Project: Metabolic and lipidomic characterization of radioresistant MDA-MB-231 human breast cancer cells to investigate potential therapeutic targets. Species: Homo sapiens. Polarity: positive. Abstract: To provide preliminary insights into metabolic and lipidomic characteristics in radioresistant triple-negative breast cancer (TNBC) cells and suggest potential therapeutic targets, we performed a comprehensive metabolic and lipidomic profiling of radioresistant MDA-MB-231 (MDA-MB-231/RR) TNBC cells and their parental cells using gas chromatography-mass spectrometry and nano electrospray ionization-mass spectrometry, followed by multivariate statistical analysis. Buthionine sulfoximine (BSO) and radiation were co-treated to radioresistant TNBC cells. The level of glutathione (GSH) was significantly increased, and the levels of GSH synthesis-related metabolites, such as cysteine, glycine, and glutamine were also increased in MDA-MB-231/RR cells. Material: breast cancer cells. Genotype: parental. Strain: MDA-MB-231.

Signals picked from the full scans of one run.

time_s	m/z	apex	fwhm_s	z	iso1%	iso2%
8	608.8	2.9e4	7	-	-	-
8	794.5	1.8e4	4	-	-	-
8	686.3	1.6e4	5	-	-	-
8	706.3	1.6e4	2	-	-	-
8	590.5	1.6e4	3	-	-	-
8	763.3	1.6e4	5	-	-	-
8	532.2	2.7e4	5	-	-	-
8	564.3	2.1e4	4	-	-	-
8	576.8	1.9e4	1	-	-	-
8	747.8	1.8e4	1	-	-	-
8	792.4	1.8e4	8	-	-	-
8	1041.5	1.7e4	3	-	-	-
8	844.4	1.6e4	5	-	-	-
8	850.7	1.6e4	1	-	-	-
8	609.0	2.7e4	5	-	-	-
8	1037.0	1.7e4	2	-	-	-
8	780.5	1.7e4	9	-	-	-
8	633.7	1.6e4	2	-	-	-
8	986.1	1.6e4	3	-	-	-
8	766.4	1.5e4	4	-	-	-
8	597.4	1.4e4	1	-	-	-
8	1035.2	1.8e4	2	-	-	-
8	1072.4	1.7e4	4	-	-	-
8	825.1	1.6e4	2	-	-	-
9	594.2	2.4e4	8	-	-	-
9	703.6	1.8e4	4	-	-	-
9	834.2	1.8e4	9	-	-	-
9	721.7	1.7e4	2	-	-	-
9	520.6	1.6e4	2	-	-	-
9	750.4	1.5e4	1	-	-	-
9	794.6	2.0e4	1	-	-	-
9	617.0	1.8e4	7	-	-	-
9	522.4	1.7e4	2	-	-	-
9	776.0	1.6e4	3	-	-	-
9	850.4	1.6e4	4	-	-	-
9	1040.1	1.6e4	7	-	-	-
9	1168.1	1.6e4	4	1	94	-
9	671.6	1.5e4	2	-	-	-
9	987.5	1.5e4	1	-	-	-
9	848.7	1.5e4	1	-	-	-
9	815.0	2.6e4	8	-	-	-
9	627.2	2.2e4	5	-	-	-
9	832.2	2.1e4	14	-	-	-
9	830.8	2.0e4	5	-	-	-
9	606.9	1.9e4	13	-	-	-
9	748.8	1.6e4	3	-	-	-
9	797.2	1.6e4	3	-	-	-
9	759.6	2.9e4	7	-	-	-
9	805.2	2.4e4	5	-	-	-
9	721.4	2.3e4	9	-	-	-
9	593.8	2.0e4	3	-	-	-
9	703.4	1.9e4	3	-	-	-
9	1041.1	1.9e4	4	-	-	-
9	577.6	1.7e4	2	-	-	-
9	836.5	1.5e4	8	-	-	-
9	769.4	1.5e4	5	-	-	-
9	1038.1	1.5e4	3	-	-	-
9	1054.7	1.4e4	5	1	104	-
9	746.2	2.0e4	1	-	-	-
9	744.4	1.7e4	7	-	-	-
9	1042.5	1.7e4	7	-	-	-
9	792.7	1.9e4	2	-	-	-
9	630.9	1.6e4	5	-	-	-
9	770.6	1.6e4	6	-	-	-
9	1058.4	1.5e4	4	-	-	-
9	1129.7	1.5e4	4	-	-	-
9	1155.7	1.4e4	2	-	-	-
9	508.7	2.2e4	3	-	-	-
9	894.8	1.5e4	5	-	-	-
9	818.0	2.8e4	3	-	-	-
9	823.5	1.8e4	5	-	-	-
9	730.4	1.8e4	7	-	-	-
9	622.9	1.8e4	12	-	-	-
10	680.1	1.6e4	3	-	-	-
10	586.2	1.6e4	3	-	-	-
10	703.5	2.2e4	7	-	-	-
10	613.1	2.1e4	5	-	-	-
10	596.4	2.0e4	4	-	-	-
10	617.0	1.6e4	8	-	-	-
10	793.1	1.5e4	3	-	-	-
10	821.8	1.5e4	1	-	-	-
10	608.2	2.7e4	9	-	-	-
10	808.6	2.5e4	5	1	63	-
10	608.1	2.2e4	8	-	-	-
10	835.5	1.7e4	6	-	-	-
10	686.5	1.5e4	2	-	-	-
10	613.0	2.1e4	3	-	-	-
10	807.6	1.9e4	2	-	-	-
10	769.5	1.9e4	7	-	-	-
10	1057.8	1.7e4	1	-	-	-
10	642.1	1.4e4	7	-	-	-
10	1010.1	2.7e4	3	-	-	-
10	772.7	2.0e4	8	-	-	-
10	1039.0	1.9e4	5	-	-	-
10	1071.7	1.7e4	6	-	-	-
10	616.5	1.5e4	2	-	-	-
10	985.6	1.5e4	1	1	97	-
10	1044.9	1.4e4	1	-	-	-
10	1069.8	1.4e4	4	-	-	-
10	785.0	2.7e4	6	-	-	-
10	611.4	2.5e4	1	-	-	-
10	796.5	2.1e4	7	-	-	-
10	522.3	1.8e4	2	-	-	-
10	598.7	1.7e4	12	-	-	-
10	1041.6	1.5e4	2	-	-	-
10	831.8	3.0e4	2	-	-	-
10	563.1	2.9e4	9	-	-	-
10	797.5	2.2e4	9	-	-	-
10	768.5	2.0e4	3	1	53	-
10	641.3	2.0e4	5	-	-	-
10	783.8	1.9e4	1	-	-	-
10	825.1	1.8e4	3	1	72	-
10	584.7	1.7e4	3	-	-	-
10	806.6	1.6e4	3	-	-	-
10	843.0	1.5e4	5	-	-	-
10	1026.7	1.5e4	2	-	-	-
10	1041.9	1.5e4	2	-	-	-
10	625.0	2.5e4	5	-	-	-
10	754.5	1.8e4	6	1	66	-
10	763.0	1.8e4	1	-	-	-
10	580.1	1.5e4	5	-	-	-
10	750.3	1.5e4	7	-	-	-
10	598.9	1.5e4	3	-	-	-
10	795.4	1.5e4	2	-	-	-
11	627.0	2.3e4	4	-	-	-
11	812.7	2.0e4	2	-	-	-
11	632.9	1.8e4	6	-	-	-
11	1155.4	1.6e4	2	-	-	-
11	732.1	2.8e4	1	-	-	-
11	815.4	1.8e4	1	-	-	-
11	756.5	1.6e4	9	-	-	-
11	1032.8	1.5e4	5	-	-	-
11	639.0	1.5e4	5	-	-	-
11	522.2	1.4e4	6	-	-	-
11	608.4	2.7e4	7	-	-	-
11	986.4	2.3e4	5	-	-	-
11	721.1	2.2e4	2	-	-	-
11	747.5	2.0e4	9	-	-	-
11	783.1	1.7e4	6	-	-	-
11	781.5	1.7e4	2	-	-	-
11	896.8	1.6e4	3	-	-	-
11	1169.4	1.6e4	8	-	-	-
11	960.1	1.5e4	3	-	-	-
11	1014.3	2.8e4	8	1	54	-
11	785.6	2.6e4	11	-	-	-
11	611.8	2.3e4	8	-	-	-
11	612.6	1.8e4	3	-	-	-
11	1056.7	1.4e4	4	-	-	-
11	734.2	2.3e4	3	-	-	-
11	718.3	2.1e4	2	-	-	-
11	794.5	2.0e4	2	-	-	-
11	639.2	1.6e4	10	-	-	-
11	791.2	1.6e4	3	-	-	-
11	1015.0	1.6e4	3	-	-	-
11	578.1	2.7e4	4	-	-	-
11	895.8	2.2e4	7	-	-	-
11	744.6	2.0e4	8	-	-	-
11	1054.2	1.9e4	3	-	-	-
11	1035.6	1.9e4	6	1	79	-
11	840.9	1.5e4	3	-	-	-
11	1033.7	1.5e4	3	-	-	-
11	842.5	1.5e4	6	-	-	-
11	821.2	2.8e4	8	-	-	-
11	816.3	2.7e4	10	-	-	-
11	615.0	2.6e4	6	-	-	-
11	685.1	1.8e4	3	-	-	-
11	522.9	1.8e4	7	-	-	-
11	592.1	1.7e4	7	-	-	-
11	504.6	1.6e4	2	-	-	-
11	1040.4	1.5e4	3	-	-	-
11	816.8	2.9e4	12	-	-	-
11	563.2	2.7e4	7	-	-	-
11	607.6	2.1e4	3	-	-	-
11	985.4	2.1e4	1	-	-	-
11	706.5	1.9e4	2	-	-	-
11	1168.7	1.7e4	4	-	-	-
11	793.3	1.6e4	13	-	-	-
12	809.7	1.9e4	2	-	-	-
12	829.9	1.6e4	1	-	-	-
12	1034.1	1.5e4	3	-	-	-
12	839.6	1.5e4	2	-	-	-
12	790.1	2.1e4	4	-	-	-
12	624.4	2.1e4	5	-	-	-
12	823.1	2.0e4	8	-	-	-
12	834.6	1.9e4	19	-	-	-
12	1035.2	1.9e4	9	-	-	-
12	590.9	1.9e4	11	-	-	-
12	1035.2	1.9e4	3	-	-	-
12	735.5	1.8e4	8	-	-	-
12	795.2	1.8e4	1	-	-	-
12	630.8	1.7e4	1	-	-	-
12	830.6	1.7e4	1	-	-	-
12	1044.2	1.7e4	8	1	82	-
12	1069.3	1.7e4	3	-	-	-
12	707.5	1.6e4	6	-	-	-
12	536.9	1.5e4	1	-	-	-
12	533.2	1.5e4	2	-	-	-
12	640.0	1.5e4	5	-	-	-
12	827.6	1.5e4	2	-	-	-
12	585.1	2.4e4	13	-	-	-
